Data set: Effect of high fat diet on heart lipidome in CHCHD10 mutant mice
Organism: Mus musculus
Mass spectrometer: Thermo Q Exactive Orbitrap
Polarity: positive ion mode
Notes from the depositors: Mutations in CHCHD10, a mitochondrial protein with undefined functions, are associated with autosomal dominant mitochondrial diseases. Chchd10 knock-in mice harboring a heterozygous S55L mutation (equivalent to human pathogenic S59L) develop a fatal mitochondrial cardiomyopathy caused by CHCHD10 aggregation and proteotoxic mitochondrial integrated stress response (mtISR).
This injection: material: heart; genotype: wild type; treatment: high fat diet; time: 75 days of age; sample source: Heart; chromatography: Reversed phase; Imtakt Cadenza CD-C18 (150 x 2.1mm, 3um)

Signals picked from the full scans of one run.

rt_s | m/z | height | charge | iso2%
1309 | 828.6907 | 1.3e6 | - | -
1309 | 389.3046 | 1.1e6 | 1 | -
1309 | 771.6105 | 8.9e5 | 1 | -
1309 | 651.5320 | 7.8e5 | 1 | -
1309 | 828.6470 | 5.0e5 | - | -
1309 | 493.3885 | 4.1e5 | - | -
1309 | 605.5129 | 3.6e5 | - | -
1309 | 872.6715 | 2.9e5 | - | -
1309 | 873.6752 | 2.8e5 | - | -
1310 | 666.6388 | 3.4e6 | 1 | 11
1310 | 792.6706 | 2.5e6 | 1 | -
1310 | 580.6389 | 1.9e6 | 1 | 10
1310 | 688.6208 | 1.3e6 | 1 | -
1310 | 1112.8908 | 5.6e5 | 1 | -
1310 | 906.7288 | 3.5e5 | - | -
1311 | 596.5976 | 2.3e6 | 1 | 8
1311 | 810.6814 | 1.1e6 | 1 | -
1311 | 784.6652 | 1.1e6 | 1 | 22
1311 | 797.6260 | 6.4e5 | 1 | -
1311 | 618.5794 | 6.0e5 | 1 | -
1311 | 786.6345 | 3.0e5 | - | -
1312 | 802.6322 | 1.0e6 | 1 | 16
1312 | 714.6034 | 7.4e5 | 1 | -
1312 | 678.6024 | 5.3e5 | 1 | -
1312 | 737.5477 | 3.7e5 | 1 | -
1312 | 876.7267 | 3.7e5 | - | -
1313 | 716.6182 | 2.9e6 | 1 | 17
1313 | 640.6233 | 2.5e6 | 1 | 15
1313 | 721.5735 | 1.2e6 | 1 | 17
1313 | 852.6468 | 9.3e5 | - | -
1313 | 730.5979 | 7.7e5 | 1 | -
1313 | 662.6048 | 6.4e5 | 1 | -
1313 | 773.6534 | 4.5e5 | 1 | -
1313 | 719.5591 | 4.0e5 | - | -
1313 | 935.7284 | 3.0e5 | - | -
1313 | 699.5914 | 2.9e5 | - | -
1313 | 831.7231 | 2.9e5 | - | -
1315 | 711.5313 | 1.6e6 | 1 | 17
1315 | 693.5181 | 5.5e5 | 1 | -
1316 | 630.5793 | 4.6e6 | 1 | -
1316 | 672.5923 | 4.4e6 | 1 | -
1316 | 677.5475 | 3.0e6 | 1 | -
1316 | 637.5562 | 8.0e5 | - | -
1316 | 660.6293 | 7.4e5 | 1 | -
1316 | 709.7171 | 5.4e5 | 1 | -
1316 | 832.6745 | 5.1e5 | 1 | -
1316 | 756.6686 | 4.6e5 | 1 | -
1316 | 652.6325 | 3.4e5 | - | -
1317 | 653.5479 | 2.1e6 | - | -
1317 | 648.5919 | 1.8e6 | 1 | 13
1317 | 673.5745 | 1.4e6 | 1 | 12
1317 | 858.6916 | 6.3e5 | 1 | -
1317 | 633.5064 | 4.8e5 | 1 | -
1317 | 782.6849 | 3.8e5 | 1 | -
1317 | 1052.7644 | 2.9e5 | - | -
1318 | 628.5511 | 4.3e6 | - | -
1318 | 818.7179 | 2.3e6 | 1 | -
1318 | 659.5225 | 2.1e6 | 1 | 9
1318 | 902.7433 | 1.1e6 | 1 | -
1318 | 675.4956 | 6.0e5 | 1 | -
1318 | 907.6993 | 5.4e5 | 1 | -
1318 | 696.6102 | 4.2e5 | 1 | -
1318 | 738.6588 | 3.1e5 | - | -
1319 | 812.6966 | 6.6e6 | 1 | 14
1319 | 794.6855 | 1.8e6 | 1 | 17
1319 | 721.7171 | 7.4e5 | - | -
1319 | 678.6504 | 5.7e5 | 1 | -
1319 | 381.2994 | 4.2e5 | - | -
1319 | 355.2837 | 3.4e5 | - | -
1319 | 632.6322 | 3.1e5 | - | -
1321 | 829.7148 | 6.3e6 | 1 | -
1321 | 831.7008 | 1.3e6 | 1 | -
1321 | 361.2733 | 9.8e5 | 1 | -
1321 | 851.6974 | 7.8e5 | 1 | 23
1321 | 928.7599 | 7.5e5 | 1 | -
1321 | 387.2889 | 7.0e5 | - | -
1321 | 850.6523 | 6.5e5 | 1 | -
1321 | 666.6850 | 5.8e5 | 1 | -
1321 | 856.7140 | 5.8e5 | 1 | -
1321 | 651.6502 | 2.9e5 | - | -
1322 | 694.7176 | 5.4e6 | 1 | 12
1322 | 680.7015 | 2.5e6 | 1 | 13
1322 | 647.5813 | 4.9e5 | - | -
1322 | 933.7156 | 3.7e5 | 1 | -
1322 | 742.6335 | 3.4e5 | 1 | -
1323 | 701.5108 | 1.8e6 | 1 | -
1323 | 722.6293 | 1.0e6 | 1 | 25
1323 | 764.6746 | 8.9e5 | 1 | -
1323 | 736.6443 | 5.9e5 | 1 | -
1323 | 1098.8746 | 3.8e5 | 1 | -
1323 | 770.5140 | 2.9e5 | - | -
1324 | 711.5527 | 4.6e6 | 1 | 11
1324 | 727.5265 | 1.3e6 | 1 | -
1324 | 575.5034 | 1.0e6 | 1 | -
1324 | 750.6594 | 9.8e5 | 1 | -
1324 | 601.5183 | 6.9e5 | 1 | -
1324 | 748.6455 | 5.7e5 | 1 | -
1324 | 570.4412 | 4.5e5 | - | -
1324 | 776.6769 | 4.4e5 | 1 | -
1324 | 383.3151 | 4.3e5 | - | -
1324 | 762.6594 | 3.7e5 | - | -
1324 | 880.7133 | 3.5e5 | 1 | -
1325 | 906.2581 | 5.0e6 | 1 | 76
1325 | 804.6829 | 3.1e6 | 1 | 22
1325 | 1033.7432 | 1.1e6 | 1 | 17
1325 | 407.3151 | 9.4e5 | 1 | -
1325 | 692.6545 | 4.1e5 | - | -
1325 | 1142.8194 | 3.7e5 | 1 | -
1325 | 409.3310 | 2.9e5 | - | -
1327 | 1028.7885 | 2.2e6 | 1 | 52
1327 | 688.5369 | 7.2e5 | 1 | -
1327 | 790.6905 | 7.1e5 | 1 | -
1327 | 885.7137 | 4.6e5 | 1 | -
1327 | 1052.7629 | 4.3e5 | 1 | -
1327 | 756.5352 | 3.2e5 | - | -
1328 | 619.5269 | 6.6e6 | 1 | 8
1328 | 661.5160 | 5.2e6 | 1 | 13
1328 | 313.2732 | 4.1e6 | 1 | -
1328 | 367.3202 | 3.6e6 | 1 | -
1328 | 732.6130 | 2.5e6 | 1 | 17
1328 | 649.5748 | 1.6e6 | 1 | -
1328 | 635.5006 | 1.2e6 | 1 | -
1328 | 1054.8045 | 1.2e6 | 1 | 51
1328 | 730.5188 | 1.1e6 | 1 | -
1328 | 774.3555 | 1.0e6 | 1 | -
1328 | 937.7437 | 6.9e5 | 1 | -
1328 | 597.5445 | 6.0e5 | 1 | -
1328 | 814.6860 | 6.0e5 | - | -
1328 | 553.3894 | 4.8e5 | - | -
1328 | 758.3821 | 3.8e5 | - | -
1328 | 704.5051 | 3.6e5 | 1 | -
1328 | 663.9479 | 3.0e5 | - | -
1329 | 623.5608 | 3.9e6 | 1 | 9
1329 | 674.6067 | 2.3e6 | 1 | -
1329 | 753.4274 | 1.6e6 | 1 | -
1329 | 911.7285 | 1.1e6 | 1 | -
1329 | 679.5627 | 1.0e6 | - | -
1329 | 391.2837 | 8.0e5 | - | -
1329 | 682.6332 | 5.4e5 | 1 | -
1329 | 1059.7591 | 5.0e5 | 1 | -
1329 | 661.9515 | 3.4e5 | - | -
1329 | 737.5700 | 2.8e5 | - | -
1330 | 581.5504 | 5.0e6 | 1 | 11
1330 | 563.5393 | 4.8e6 | 1 | 10
1330 | 657.5800 | 4.3e6 | 1 | 10
1330 | 371.3151 | 4.0e6 | - | -
1330 | 603.5327 | 3.0e6 | 1 | -
1330 | 589.5549 | 1.1e6 | 1 | -
1330 | 536.1654 | 3.3e5 | - | -
1330 | 638.6081 | 3.1e5 | - | -
1331 | 686.5845 | 2.3e6 | 1 | -
1331 | 692.6644 | 1.5e6 | 1 | -
1331 | 697.5732 | 1.1e6 | 1 | -
1331 | 537.5221 | 1.1e6 | 1 | -
1331 | 706.6797 | 1.0e6 | 1 | -
1331 | 612.6071 | 9.6e5 | 1 | -
1331 | 555.5342 | 7.9e5 | 1 | -
1331 | 894.6922 | 5.4e5 | 1 | -
1331 | 599.5806 | 3.9e5 | - | -
1331 | 610.6114 | 3.7e5 | - | -
1332 | 692.6181 | 5.6e6 | 1 | 11
1332 | 872.7088 | 4.4e6 | 1 | 15
1332 | 749.7483 | 3.1e6 | 1 | 15
1332 | 735.7325 | 2.2e6 | 1 | -
1332 | 654.6383 | 1.2e6 | 1 | -
1332 | 721.7175 | 8.0e5 | - | -
1332 | 756.6145 | 4.7e5 | 1 | -
1332 | 365.3048 | 4.1e5 | - | -
1332 | 922.7239 | 3.5e5 | 1 | -
1332 | 755.5882 | 3.0e5 | - | -
1332 | 787.6386 | 2.8e5 | - | -
1334 | 846.6934 | 4.2e6 | 1 | 21
1334 | 680.6646 | 9.8e5 | 1 | -
1334 | 780.6693 | 8.6e5 | 1 | -
1334 | 754.6539 | 7.1e5 | 1 | -
1334 | 760.6202 | 6.0e5 | 1 | -
1334 | 264.2680 | 4.5e5 | - | -
1334 | 807.6885 | 3.2e5 | - | -
1335 | 723.7326 | 3.9e6 | 1 | 13
1335 | 709.7170 | 2.9e6 | 1 | 14
1335 | 660.5685 | 2.3e6 | 1 | -
1335 | 586.5914 | 1.2e6 | 1 | -
1335 | 598.5766 | 7.8e5 | - | -
1335 | 684.6498 | 3.6e5 | 1 | -
1335 | 674.6435 | 3.4e5 | 1 | -
1335 | 369.3361 | 3.4e5 | - | -
1336 | 666.6470 | 1.5e6 | 1 | -
1336 | 580.6020 | 1.1e6 | 1 | -
1336 | 1006.7821 | 8.4e5 | 1 | -
1336 | 695.7007 | 8.4e5 | 1 | -
1336 | 1126.9084 | 3.1e5 | 1 | -
1337 | 843.7306 | 3.4e6 | 1 | 14
1337 | 867.7060 | 3.5e5 | - | -
1337 | 625.5949 | 3.1e5 | - | -
1338 | 824.6543 | 2.8e6 | 1 | 21
1338 | 1028.7629 | 4.1e5 | - | -
1338 | 846.6357 | 3.0e5 | - | -
1338 | 642.5671 | 2.9e5 | - | -
1338 | 865.7140 | 2.9e5 | - | -
1339 | 694.5972 | 4.8e6 | 1 | 11
